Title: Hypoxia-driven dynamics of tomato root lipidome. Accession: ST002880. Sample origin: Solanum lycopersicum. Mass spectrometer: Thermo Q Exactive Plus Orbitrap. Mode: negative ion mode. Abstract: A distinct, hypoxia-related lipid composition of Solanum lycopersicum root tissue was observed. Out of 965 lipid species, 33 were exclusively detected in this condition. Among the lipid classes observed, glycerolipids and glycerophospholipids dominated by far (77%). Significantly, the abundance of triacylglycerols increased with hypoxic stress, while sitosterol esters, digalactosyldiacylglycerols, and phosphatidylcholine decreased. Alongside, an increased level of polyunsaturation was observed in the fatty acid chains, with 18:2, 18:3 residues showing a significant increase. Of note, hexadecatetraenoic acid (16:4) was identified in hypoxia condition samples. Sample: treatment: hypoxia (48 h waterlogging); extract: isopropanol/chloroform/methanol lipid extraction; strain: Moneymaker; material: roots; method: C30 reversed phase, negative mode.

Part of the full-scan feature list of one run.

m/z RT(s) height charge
176.912 4 1.8e5 -
115.880 5 7.6e4 -
144.866 7 9.6e4 -
279.072 9 1.7e5 -
247.879 9 1.4e5 -
197.807 9 8.0e4 -
195.810 9 6.5e4 -
131.914 10 4.7e5 -
114.933 10 4.2e5 -
116.924 10 7.6e4 -
130.928 10 2.3e5 -
144.980 11 8.4e4 -
115.880 13 7.7e4 -
417.876 14 4.0e5 -
371.886 14 3.0e5 -
244.848 14 2.5e5 -
289.846 14 2.4e5 1
101.923 14 1.3e5 -
301.904 14 1.3e5 -
146.937 14 9.9e4 -
274.896 14 6.5e4 -
234.819 17 7.4e4 -
197.807 17 7.2e4 -
293.870 18 2.5e5 -
215.845 18 9.4e4 -
115.878 18 8.0e4 1
100.924 18 4.1e5 -
117.918 18 3.9e5 -
101.940 18 2.8e5 -
260.899 18 6.3e4 -
259.901 18 2.1e5 -
295.867 18 1.1e5 -
415.881 18 7.1e4 -
144.864 19 6.5e4 -
144.916 20 1.1e5 -
115.915 20 9.5e4 -
144.917 20 9.2e4 -
102.931 20 8.0e4 -
198.864 20 7.0e4 -
100.924 21 3.6e5 -
279.072 21 2.3e5 -
115.960 25 8.1e4 -
144.979 25 8.0e4 -
115.915 26 9.3e4 -
117.918 27 4.0e5 -
115.879 27 8.4e4 -
144.866 27 7.8e4 -
279.072 29 1.2e5 -
197.807 29 9.6e4 -
131.914 29 3.1e5 -
195.810 29 6.6e4 -
100.924 29 3.5e5 -
117.918 29 3.5e5 -
144.867 31 6.5e4 -
101.940 31 2.4e5 -
115.960 34 8.4e4 -
118.923 34 4.7e5 -
117.918 34 3.5e5 -
100.924 34 3.4e5 -
114.933 34 3.4e5 -
335.912 34 2.0e5 -
130.928 34 1.9e5 -
146.922 34 1.5e5 -
117.924 34 1.2e5 -
144.917 34 1.0e5 -
115.915 34 8.8e4 -
113.023 39 8.5e4 -
363.944 39 1.0e5 -
144.916 39 9.3e4 -
118.923 40 4.4e5 -
115.915 40 7.8e4 -
144.917 41 9.4e4 -
144.980 41 5.5e4 -
117.918 43 3.5e5 -
130.928 43 2.1e5 -
115.915 43 8.1e4 -
193.930 43 5.6e4 -
160.934 44 7.4e4 -
144.867 44 6.4e4 -
118.923 49 4.6e5 -
163.896 50 4.6e5 -
131.914 50 4.6e5 -
132.899 50 4.2e5 -
114.933 50 4.2e5 -
137.891 50 2.7e5 -
118.925 50 2.4e5 -
181.889 50 2.4e5 -
150.888 50 2.1e5 -
205.839 50 2.0e5 -
117.924 50 1.7e5 -
101.923 50 1.6e5 -
144.928 50 1.2e5 -
169.863 50 1.2e5 -
195.810 50 1.1e5 -
144.978 50 1.1e5 -
180.892 50 9.9e4 -
144.865 50 9.7e4 -
171.860 50 6.7e4 -
287.002 50 4.4e5 -
348.063 50 4.2e5 -
130.928 50 3.2e5 -
261.914 50 1.7e5 -
260.916 50 1.4e5 -
158.967 50 9.8e4 -
200.020 52 1.6e5 -
112.946 52 1.6e5 -
563.122 52 1.6e5 -
183.897 52 1.3e5 -
304.961 52 1.1e5 -
159.039 52 1.0e5 -
295.025 52 9.6e4 -
158.911 52 7.6e4 -
112.989 52 6.8e4 -
240.028 53 4.8e5 -
268.059 53 4.7e5 -
238.931 53 4.6e5 -
108.901 53 4.0e5 -
385.114 53 3.9e5 1
120.926 53 2.8e5 -
110.898 53 2.8e5 -
316.948 53 2.7e5 -
305.052 53 2.4e5 -
296.062 53 2.3e5 -
157.050 53 2.3e5 -
282.113 53 2.3e5 -
335.099 53 2.2e5 -
270.880 53 2.2e5 -
172.940 53 2.0e5 -
186.917 53 2.0e5 -
228.903 53 1.9e5 -
255.091 53 1.8e5 -
364.096 53 1.7e5 -
517.133 53 1.7e5 -
199.022 53 1.6e5 -
217.054 53 1.6e5 -
311.002 53 1.6e5 -
325.093 53 1.5e5 -
623.240 53 1.5e5 1
279.085 53 1.5e5 -
327.122 53 1.4e5 -
471.187 53 1.4e5 -
474.177 53 1.3e5 -
278.925 53 1.3e5 -
129.974 53 1.3e5 -
201.076 53 1.1e5 -
257.089 53 9.5e4 -
299.091 53 8.9e4 -
423.089 53 8.8e4 -
215.032 53 8.7e4 -
268.031 53 8.4e4 -
483.136 53 7.7e4 -
347.026 53 7.7e4 -
226.962 53 7.5e4 -
393.077 53 7.4e4 -
357.251 53 7.2e4 -
152.884 53 6.0e4 -
214.996 53 5.9e4 -
328.119 55 5.0e5 1
250.057 55 4.4e5 -
172.024 55 3.9e5 -
332.922 55 3.5e5 -
348.101 55 3.5e5 1
145.013 55 3.5e5 -
481.112 55 3.3e5 -
261.134 55 3.2e5 -
163.024 55 3.2e5 -
391.080 55 3.2e5 -
203.056 55 3.1e5 -
103.039 55 3.0e5 -
280.908 55 2.6e5 -
329.088 55 2.5e5 -
348.054 55 2.5e5 -
115.002 55 2.1e5 -
401.109 55 2.0e5 -
374.124 55 2.0e5 -
226.996 55 2.0e5 -
127.036 55 1.9e5 -
348.896 55 1.9e5 -
431.193 55 1.8e5 -
379.125 55 1.8e5 -
174.084 55 1.7e5 -
345.074 55 1.6e5 -
265.057 55 1.6e5 -
185.045 55 1.6e5 -
218.030 55 1.6e5 -
242.025 55 1.5e5 -
225.061 55 1.4e5 -
417.213 55 1.4e5 -
204.051 55 1.4e5 -
212.020 55 1.4e5 -
143.034 55 1.3e5 -
137.034 55 1.3e5 -
350.051 55 1.2e5 -
270.056 55 1.2e5 -
421.091 55 1.2e5 -
483.109 55 1.2e5 -
248.093 55 1.2e5 -
365.138 55 1.2e5 -
195.029 55 1.2e5 -
333.193 55 1.1e5 -
